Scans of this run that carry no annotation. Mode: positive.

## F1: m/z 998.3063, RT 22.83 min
ProductMz;INTENSITY %
266.9770;42
268.2363;18
281.0105;27
282.0611;22
287.0755;16
341.0797;40
342.0567;30
343.1238;19
355.0675;98
356.1693;25
356.9757;47
359.0547;23
371.1494;100
372.1544;78
373.0799;61
429.1263;53
430.1053;20
431.1070;46
445.0328;100
446.0914;46
447.0635;81
742.2563;18

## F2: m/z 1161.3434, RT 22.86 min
ProductMz;INTENSITY %
265.0168;14
267.9524;26
356.0125;47
356.9396;26
427.9032;18
430.0503;11
431.1458;24
478.0276;18
502.9863;26
622.5201;75
652.3054;12
744.4443;24
939.8672;62
1073.4316;41
1112.0745;39
1113.2185;100
1115.8085;45
1127.2502;25
1144.6046;17

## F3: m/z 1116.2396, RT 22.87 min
ProductMz;INTENSITY %
818.0324;5
892.0523;9
906.1288;10
979.1217;5
980.0289;21
993.1071;5
994.1218;20
1010.2005;9
1067.9792;55
1082.0625;100
1084.1505;18
1100.0439;29

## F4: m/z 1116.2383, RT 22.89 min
ProductMz;INTENSITY %
355.0948;6
370.9981;4
428.9807;5
816.9243;8
830.9283;7
890.8727;14
904.9834;17
978.3586;5
979.0014;31
992.9174;37
1008.0984;4
1009.0436;30
1066.9513;62
1081.0138;100
1082.8937;21
1098.9099;36

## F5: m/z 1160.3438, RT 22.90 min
ProductMz;INTENSITY %
281.2265;42
324.9769;21
355.2470;100
503.1562;11
831.6728;40
879.4354;10
931.0571;30
1039.2300;10
1071.0431;12
1071.7552;22
1072.9664;21
1075.0225;33
1078.1506;12
1102.6459;13
1110.0615;11
1111.0785;41

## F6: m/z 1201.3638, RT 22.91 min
ProductMz;INTENSITY %
757.9391;6
892.0366;29
1026.0911;13
1040.0537;38
1042.1069;30
1058.5870;8
1059.6598;11
1114.0137;100
1116.9950;8
1117.7665;10
1143.5118;8
1144.1981;16
1166.1211;10
1183.7632;48
1184.7521;35

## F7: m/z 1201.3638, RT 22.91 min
ProductMz;INTENSITY %
743.0406;29
775.4503;11
869.3577;14
950.9486;16
967.0974;14
1024.8954;16
1039.0209;18
1070.6029;11
1071.6982;18
1111.9010;9
1113.0210;77
1143.3973;59
1144.0964;10
1152.5557;10
1165.1610;39
1165.9670;26
1168.6393;16
1170.4581;12
1171.6310;35
1181.2889;17
1182.9502;100
1184.0056;60

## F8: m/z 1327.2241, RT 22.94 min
ProductMz;INTENSITY %
609.1016;5
955.0501;5
1101.0322;16
1115.1847;9
1131.1660;4
1149.8730;5
1188.2546;9
1189.1014;65
1202.3136;4
1203.0677;7
1204.9777;23
1210.4856;5
1220.0355;5
1221.1504;15
1270.2908;6
1276.4355;37
1277.0975;100
1278.5690;5
1292.2952;22
1293.1230;77
1295.1252;5

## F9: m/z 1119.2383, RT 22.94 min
ProductMz;INTENSITY %
354.6685;5
806.0235;5
819.9161;6
893.0400;6
894.0765;6
907.1547;10
908.0000;26
921.0947;5
922.0991;7
981.2788;17
982.0034;21
994.0010;7
995.3069;16
996.0539;48
1011.3494;28
1012.0172;90
1069.4587;8
1070.1526;56
1084.0221;100
1084.7391;5
1086.0885;24
1101.9106;56

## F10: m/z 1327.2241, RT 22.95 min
ProductMz;INTENSITY %
1099.9462;20
1113.0778;6
1113.9954;14
1129.1283;9
1186.6617;5
1188.0504;41
1202.1393;13
1204.1888;12
1220.0874;16
1241.7611;6
1275.9344;100
1276.5826;8
1290.9746;15
1292.0638;59

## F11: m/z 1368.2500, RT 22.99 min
ProductMz;INTENSITY %
869.7874;89
1251.8602;46
1263.8207;89
1264.8687;42
1279.2758;38
1279.8790;21
1302.8623;100
1311.1019;34
1338.1973;97
1349.3192;22
1349.9515;34
1352.0436;19

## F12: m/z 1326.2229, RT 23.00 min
ProductMz;INTENSITY %
743.1001;4
1098.9041;27
1113.0792;10
1186.9263;49
1200.9932;10
1202.1028;6
1203.0271;38
1218.8630;18
1241.1997;6
1274.0011;7
1274.9684;100
1289.6256;4
1291.1119;54
1307.9164;5

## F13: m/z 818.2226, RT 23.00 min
ProductMz;INTENSITY %
147.0653;12
149.0446;27
207.0321;8
221.0840;45
225.0426;13
239.0948;11
266.9986;15
281.0508;51
285.0092;16
299.0610;26
326.9654;8
341.0175;27
344.9758;5
355.0692;100
359.0280;14
400.9843;13
415.0361;22
429.0871;6

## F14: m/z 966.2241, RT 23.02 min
ProductMz;INTENSITY %
147.0655;37
149.0447;67
167.0553;5
207.0320;13
221.0841;75
225.0427;20
239.0948;15
281.0508;24
285.0093;5
299.0611;13
341.0174;13
355.0693;10
359.0281;6
400.9841;20
415.0359;7
460.9506;32
475.0033;12
534.9697;47
594.9363;59
608.9879;9
668.9545;100
683.0080;5

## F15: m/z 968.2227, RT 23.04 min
ProductMz;INTENSITY %
147.0654;44
149.0446;88
207.0320;14
221.0841;91
222.0842;16
223.0799;11
225.0424;24
239.0944;16
281.0510;23
400.9833;17
460.9489;19
461.9497;12
462.9482;17
534.9700;23
535.9692;19
536.9683;37
594.9354;23
595.9354;22
596.9348;56
668.9546;20
669.9538;33
670.9543;100

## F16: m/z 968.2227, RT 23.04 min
ProductMz;INTENSITY %
773.0317;4
847.0297;18
934.2693;14
935.1109;100
951.0626;46

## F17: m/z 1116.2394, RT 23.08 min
ProductMz;INTENSITY %
355.0825;10
371.1176;9
668.9254;5
802.9217;4
816.9607;14
830.8276;5
890.9187;28
904.8770;39
919.1675;11
978.9103;100
992.9147;87
1008.4354;10
1009.1132;69
1028.0107;7
1066.9076;88
1079.7211;6
1080.9778;41
1082.8999;27
1097.3584;5
1098.5819;8
1099.2170;9

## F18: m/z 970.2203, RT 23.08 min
ProductMz;INTENSITY %
848.2076;5
849.0655;16
936.9877;100
952.9907;42

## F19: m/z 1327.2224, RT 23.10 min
ProductMz;INTENSITY %
937.2327;7
1101.0137;11
1115.0200;9
1188.8143;44
1203.2744;6
1205.0529;24
1219.2163;4
1220.9781;11
1267.7860;4
1276.8668;100
1277.6876;9
1292.8894;45
1309.8346;4
1310.7386;6

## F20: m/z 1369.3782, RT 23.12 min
ProductMz;INTENSITY %
281.0195;10
324.9996;12
341.1008;14
355.1288;30
356.0463;26
357.1682;17
359.9039;11
369.1851;6
429.0356;46
431.0161;16
445.1062;13
503.1384;16
504.0411;18
576.9922;10
578.1562;5
652.1086;11
891.2511;23
1189.1321;6
1318.8914;7
1333.9067;21
1335.0522;100
1335.8291;8

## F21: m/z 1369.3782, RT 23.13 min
ProductMz;INTENSITY %
281.0645;12
281.9719;5
324.9169;9
326.0479;6
327.0452;7
341.1302;14
355.1245;46
356.1265;17
415.0082;12
415.9297;4
429.0139;49
430.1204;22
445.1685;5
446.0238;6
503.0464;32
504.1371;14
578.1778;6
1318.2068;5
1333.1892;29
1334.2959;100

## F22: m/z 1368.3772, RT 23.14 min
ProductMz;INTENSITY %
281.0194;11
324.9987;12
340.9728;29
355.0302;66
371.1024;14
415.0065;5
429.0426;85
445.0960;16
503.0790;44
577.1926;12
667.0519;6
924.1088;6
1111.3160;5
1257.5520;10
1316.2446;7
1317.2358;6
1331.1635;13
1332.6335;42
1333.3412;100

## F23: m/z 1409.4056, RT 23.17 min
ProductMz;INTENSITY %
1010.5098;21
1082.6956;43
1098.4458;47
1213.6725;72
1246.7052;59
1255.8485;78
1290.7588;62
1321.2911;76
1349.2966;75
1359.6985;29
1365.4633;68
1377.3170;100
1391.1445;91

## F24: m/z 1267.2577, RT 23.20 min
ProductMz;INTENSITY %
772.9915;5
967.0364;5
1038.8743;4
1040.4076;7
1041.0105;6
1054.0032;5
1054.9578;16
1127.8599;6
1129.0250;23
1143.0240;5
1144.8981;8
1161.0824;10
1207.8751;8
1215.9465;7
1216.9838;100
1232.3831;20
1233.1648;55
1250.0986;5

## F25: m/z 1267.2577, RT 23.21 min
ProductMz;INTENSITY %
1039.0391;6
1039.9987;17
1054.3229;15
1095.1375;6
1103.1028;5
1126.9043;5
1128.1265;35
1141.6200;12
1142.2721;23
1144.1934;4
1159.0642;5
1160.2169;15
1216.1056;100
1231.5433;17
1232.2113;51
1249.4180;7

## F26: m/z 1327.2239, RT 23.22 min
ProductMz;INTENSITY %
1025.9636;4
1099.0343;6
1100.0938;29
1113.4932;9
1114.1250;16
1116.0011;5
1187.3503;9
1188.0302;64
1188.7461;6
1202.1858;35
1204.0793;80
1220.0005;74
1266.9210;6
1269.6210;8
1275.5314;19
1276.1366;100
1291.9312;59

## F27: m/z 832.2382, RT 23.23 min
ProductMz;INTENSITY %
147.0654;14
149.0447;25
207.0321;9
221.0841;51
225.0427;13
239.0949;11
266.9987;14
281.0509;54
285.0094;15
299.0612;26
326.9653;7
341.0174;30
344.9758;6
355.0694;100
359.0281;14
400.9841;14
415.0362;25
429.0884;6

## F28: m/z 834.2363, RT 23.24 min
ProductMz;INTENSITY %
147.0654;24
149.0446;43
221.0840;73
222.0845;18
223.0802;16
225.0426;19
239.0947;14
266.9987;16
281.0507;64
282.0512;22
283.0479;22
285.0091;19
299.0610;31
341.0170;31
342.0178;14
343.0153;18
355.0692;100
356.0699;52
357.0671;69
359.0283;15
415.0358;19
417.0343;22

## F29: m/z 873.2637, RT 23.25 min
ProductMz;INTENSITY %
599.4828;41
601.7170;17
625.5117;18
727.2631;37
777.6831;14
813.0172;30
813.6615;57
826.6247;39
836.4690;19
838.2554;64
854.9966;79
856.5538;100

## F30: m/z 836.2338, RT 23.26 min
ProductMz;INTENSITY %
147.0654;22
149.0446;44
221.0839;55
222.0846;23
223.0805;30
225.0429;17
239.0946;13
281.0508;43
282.0508;29
283.0476;44
299.0607;19
301.0583;24
341.0161;15
342.0178;14
343.0151;29
355.0692;58
356.0700;50
357.0669;100
358.0674;36
359.0634;24
361.0251;14
417.0339;23

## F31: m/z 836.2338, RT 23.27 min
ProductMz;INTENSITY %
220.9844;5
267.0239;6
268.0835;6
268.9495;10
281.0123;19
281.9825;12
282.9949;26
283.9910;6
285.0220;7
355.0039;55
356.0410;56
357.0162;100
358.0283;44
359.0002;29
431.0239;14
432.0597;7
433.0951;5
503.0854;4
504.9789;16
506.0739;8
507.0944;13
819.0364;8

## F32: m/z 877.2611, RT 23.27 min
ProductMz;INTENSITY %
264.2021;54
504.1869;28
541.0682;62
577.6808;81
647.4008;43
673.2599;66
732.7506;40
735.4155;23
745.5695;96
789.1160;19
790.0062;60
819.4075;49
840.7462;44
841.5723;100
844.3943;29
848.7270;88
852.5677;63
858.4902;100
859.3734;66
865.7504;76

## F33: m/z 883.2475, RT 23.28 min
ProductMz;INTENSITY %
480.0343;17
561.6762;14
591.5063;22
715.5338;23
753.8264;15
767.2200;20
809.6252;30
811.5175;20
822.6290;27
823.5426;88
824.2628;16
825.4270;35
826.0446;34
835.5170;19
841.5324;25
844.1567;26
846.3374;23
847.6742;24
864.5125;78
865.3270;100
866.1092;31
873.3676;24

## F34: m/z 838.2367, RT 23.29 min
ProductMz;INTENSITY %
268.9131;11
269.9115;7
280.9614;11
281.9620;12
282.9731;26
283.9569;13
284.9741;12
355.0024;26
355.9890;39
356.9904;100
357.9921;72
358.9763;76
359.9764;24
360.9739;12
430.9703;9
431.9749;9
433.0180;12
505.0410;9
506.0172;10
507.0139;15
508.0002;7
821.0543;8

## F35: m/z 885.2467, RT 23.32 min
ProductMz;INTENSITY %
228.0186;66
309.2159;16
327.1287;24
465.8887;26
523.0706;32
553.5508;25
740.4126;15
763.9077;50
784.7125;39
800.1918;16
806.7377;59
818.8849;61
825.8206;100
827.7976;42
831.6295;20
849.4568;41
850.4356;58
853.3797;21
863.1387;73
866.5475;23
867.8120;44
868.5310;31

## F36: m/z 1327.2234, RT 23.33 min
ProductMz;INTENSITY %
400.8896;9
876.8825;11
1101.9728;27
1115.0685;9
1116.0609;13
1118.0745;7
1132.0272;9
1189.4131;16
1190.0186;100
1203.0133;7
1204.1235;36
1205.7120;48
1219.8311;12
1221.9989;13
1271.5432;22
1277.9889;84
1278.8884;12
1281.2094;13
1293.4893;17
1294.1216;42
1295.9541;8
1311.4537;12

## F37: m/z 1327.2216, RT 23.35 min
ProductMz;INTENSITY %
1027.1530;26
1101.1334;31
1105.5691;9
1115.0790;13
1117.0493;21
1131.0540;30
1187.7872;7
1188.6826;6
1189.8557;34
1203.9784;22
1205.2502;28
1221.0027;19
1239.9359;17
1243.2158;25
1269.9015;7
1277.0973;100
1277.9489;11
1280.6327;16
1286.6959;20
1287.3040;11
1293.0931;58
1310.9906;7

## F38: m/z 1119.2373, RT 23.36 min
ProductMz;INTENSITY %
325.2335;17
894.8526;18
908.0559;17
920.1093;29
974.5260;19
982.0417;26
993.8885;18
995.0059;42
998.6321;25
1010.3863;22
1012.1432;74
1030.8553;17
1061.0646;27
1074.7616;100
1075.6782;45
1076.6859;54
1077.7509;68
1080.5027;31
1083.1162;77
1084.0399;83
1100.6641;38
1102.0037;22

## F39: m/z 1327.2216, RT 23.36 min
ProductMz;INTENSITY %
535.9971;8
774.0235;9
857.2639;10
1020.6685;7
1100.0283;16
1188.1891;48
1189.0948;10
1189.8246;8
1194.9626;13
1202.2250;34
1203.8994;48
1220.2791;19
1242.3970;38
1264.2136;6
1266.8232;18
1268.4866;20
1274.9149;14
1275.9589;100
1288.3260;11
1291.4116;19
1292.2222;54
1309.5438;19

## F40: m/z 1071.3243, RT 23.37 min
ProductMz;INTENSITY %
267.0396;37
269.0043;18
280.9809;34
282.0991;13
340.9822;55
341.9609;16
343.0419;24
355.0170;91
356.0309;43
357.0019;43
371.0271;97
372.0224;38
373.0468;51
429.0569;61
430.0338;40
431.0246;36
445.0046;100
446.0314;46
447.0698;52
503.0309;12
519.0569;19
521.0614;17

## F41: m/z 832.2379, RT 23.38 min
ProductMz;INTENSITY %
147.0654;13
149.0446;27
207.0320;8
221.0840;49
225.0425;14
239.0948;11
266.9987;13
281.0507;54
285.0092;16
299.0611;25
326.9655;7
341.0173;30
344.9758;6
355.0692;100
359.0280;14
400.9840;14
415.0359;23
429.0886;7

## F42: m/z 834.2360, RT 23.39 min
ProductMz;INTENSITY %
147.0655;19
149.0447;48
221.0840;66
222.0843;18
223.0807;13
225.0427;20
239.0953;15
266.9980;16
281.0509;75
282.0507;23
283.0480;23
285.0092;20
299.0605;32
341.0172;34
342.0193;13
343.0155;18
355.0693;100
356.0697;50
357.0673;64
359.0280;13
415.0373;19
417.0340;21

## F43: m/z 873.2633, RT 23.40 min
ProductMz;INTENSITY %
391.2299;11
625.3106;45
788.0711;42
792.0489;46
812.6443;25
826.8432;31
827.4562;34
831.2869;24
838.6337;56
856.5219;100

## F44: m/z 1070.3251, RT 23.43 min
ProductMz;INTENSITY %
251.0131;11
267.1335;24
268.9698;16
281.0153;30
282.1134;16
285.0595;11
325.0462;17
326.1475;14
341.0771;65
342.1173;20
355.0757;100
356.1778;44
371.0612;90
372.1728;41
429.1225;76
430.0890;40
445.0724;80
446.2050;48
503.2250;27
504.2063;12
519.3009;17
520.2041;13

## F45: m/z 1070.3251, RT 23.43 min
ProductMz;INTENSITY %
251.0070;9
266.9953;28
268.9712;9
280.9701;25
285.0159;5
299.0323;5
324.9097;14
340.9805;53
354.9737;100
358.9128;7
370.9911;94
414.9650;4
429.0072;67
444.9920;80
503.0020;18
519.0037;27

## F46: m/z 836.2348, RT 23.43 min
ProductMz;INTENSITY %
147.0657;18
149.0446;36
151.0412;14
221.0840;52
222.0840;26
223.0802;28
225.0433;14
227.0392;14
281.0503;46
282.0518;22
283.0482;41
284.0492;14
299.0602;19
300.0623;14
301.0572;24
343.0149;32
355.0688;45
356.0700;53
357.0674;100
358.0670;33
359.0637;28
417.0345;25

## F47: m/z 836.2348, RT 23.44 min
ProductMz;INTENSITY %
267.1570;8
269.0376;10
281.0853;10
282.0092;8
282.9853;23
285.0904;6
300.9030;7
343.0556;6
355.0275;43
356.0645;42
357.0299;100
358.0143;39
359.0079;25
431.1093;7
432.0528;5
433.1019;8
504.3825;7
505.1352;12
506.0585;5
507.1312;10
579.0883;5
819.1512;9

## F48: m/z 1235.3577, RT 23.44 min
ProductMz;INTENSITY %
296.9151;23
342.1083;19
355.0249;25
355.9972;29
369.1509;16
429.1750;23
429.9871;15
431.0701;17
874.5569;27
1039.0406;34
1073.9779;28
1099.0508;65
1119.9100;19
1147.7983;31
1151.6248;26
1187.2775;100
1192.0682;19
1198.2075;28
1201.1068;75
1203.1146;42
1218.3445;73
1219.0607;50

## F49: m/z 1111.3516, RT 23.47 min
ProductMz;INTENSITY %
608.4589;10
669.0038;15
728.9215;7
757.0792;11
760.7391;12
891.0879;10
950.7534;23
968.7763;7
994.9453;10
1010.9585;12
1025.0361;51
1027.8114;11
1052.0565;19
1054.4895;14
1058.7012;8
1074.8098;100
1075.5497;14
1076.4485;7
1077.7046;15
1078.5869;30
1093.7332;18
1095.2513;26

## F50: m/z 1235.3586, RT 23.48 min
ProductMz;INTENSITY %
249.9241;21
282.0485;17
430.1396;64
503.1252;17
573.0258;20
939.1600;15
1013.1893;21
1014.3558;38
1040.0103;15
1059.9303;29
1102.6364;63
1119.4895;19
1146.8569;76
1150.3781;66
1170.7190;19
1174.4812;22
1175.8511;32
1177.8597;17
1186.3788;100
1199.2610;38
1216.8361;24
1218.9816;15

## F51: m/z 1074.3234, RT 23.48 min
ProductMz;INTENSITY %
93.1069;74
162.8415;72
163.0498;77
199.8654;72
243.1716;74
276.6980;78
281.0448;69
357.3542;73
510.3743;78
515.9297;77
528.5934;77
572.8724;70
627.9181;79
745.2535;92
761.5380;81
768.8292;77
1000.1089;100
1039.8130;81

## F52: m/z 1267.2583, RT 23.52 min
ProductMz;INTENSITY %
282.0321;10
921.6313;5
924.0316;6
937.8860;7
1040.3827;6
1055.0059;14
1062.4640;6
1070.4188;9
1114.9747;19
1129.0659;5
1142.2876;5
1143.2646;12
1154.3905;7
1155.9014;19
1180.7881;16
1183.1655;20
1217.1470;100
1224.4907;11
1232.3695;21
1233.2075;43
1245.1389;7
1249.9657;22

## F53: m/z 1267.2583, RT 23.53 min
ProductMz;INTENSITY %
354.9633;10
909.6517;9
945.2367;14
1039.9886;18
1045.2706;9
1054.0729;10
1107.1465;8
1116.0775;9
1128.1473;35
1160.0760;15
1167.9734;23
1176.7261;8
1178.7312;23
1190.0391;8
1207.6530;14
1215.1594;14
1216.0870;100
1221.7333;10
1223.7339;12
1232.1450;49
1234.1442;13
1249.3466;20

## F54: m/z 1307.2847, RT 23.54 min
ProductMz;INTENSITY %
401.1488;27
656.0757;20
657.6733;26
683.8781;17
1044.8567;15
1114.4489;35
1127.1085;47
1147.4711;34
1158.3806;23
1165.9917;24
1171.7683;52
1218.8873;28
1219.9819;71
1230.6411;28
1248.3291;26
1254.0421;17
1257.3950;23
1272.5582;60
1273.2596;54
1289.8038;100
1290.5109;46
1291.7886;28

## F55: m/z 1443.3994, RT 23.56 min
ProductMz;INTENSITY %
325.0782;13
326.0977;8
327.0941;6
355.0096;16
355.9507;22
357.1103;7
429.0421;31
430.1997;13
431.0347;10
445.1397;10
503.0689;21
503.9767;5
577.3716;5
651.1478;8
723.8674;4
1058.1720;5
1355.5931;6
1407.3468;10
1409.0886;100

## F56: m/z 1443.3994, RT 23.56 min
ProductMz;INTENSITY %
325.0640;13
326.6944;4
341.0191;26
342.1058;10
355.0675;51
356.1274;10
369.1798;8
372.1853;4
429.1005;70
430.0929;20
445.2142;8
446.2750;5
503.1691;19
504.2534;13
651.0873;5
946.3835;7
1305.6862;4
1405.7388;6
1406.9867;38
1407.6141;53
1408.2664;100

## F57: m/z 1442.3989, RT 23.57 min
ProductMz;INTENSITY %
324.9255;20
340.9889;22
355.1090;73
371.1352;18
415.0714;7
428.9905;77
445.2565;13
502.9832;31
519.1382;5
1057.7882;6
1353.9060;11
1370.8975;5
1391.1807;15
1404.8259;12
1405.9413;22
1406.5591;23
1407.2501;100

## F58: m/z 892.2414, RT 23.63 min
ProductMz;INTENSITY %
147.0656;21
149.0448;40
207.0323;17
221.0843;68
225.0428;32
239.0950;14
266.9988;19
281.0510;56
285.0096;21
295.1029;4
299.0613;27
326.9654;6
341.0176;100
344.9757;6
355.0696;96
359.0283;47
400.9843;19
415.0365;20
418.9937;4
429.0885;34

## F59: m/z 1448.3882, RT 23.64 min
ProductMz;INTENSITY %
195.0359;81
210.7679;89
305.3611;85
353.7824;81
385.1826;74
444.1155;75
457.9590;100
530.6113;75
716.7419;94
1082.1432;83
1347.1914;82

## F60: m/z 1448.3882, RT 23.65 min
ProductMz;INTENSITY %
1412.9597;100

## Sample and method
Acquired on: LTQ Velos ETD
Method: LC-MS/MS lipidomics positive mode
Run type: blank
Study: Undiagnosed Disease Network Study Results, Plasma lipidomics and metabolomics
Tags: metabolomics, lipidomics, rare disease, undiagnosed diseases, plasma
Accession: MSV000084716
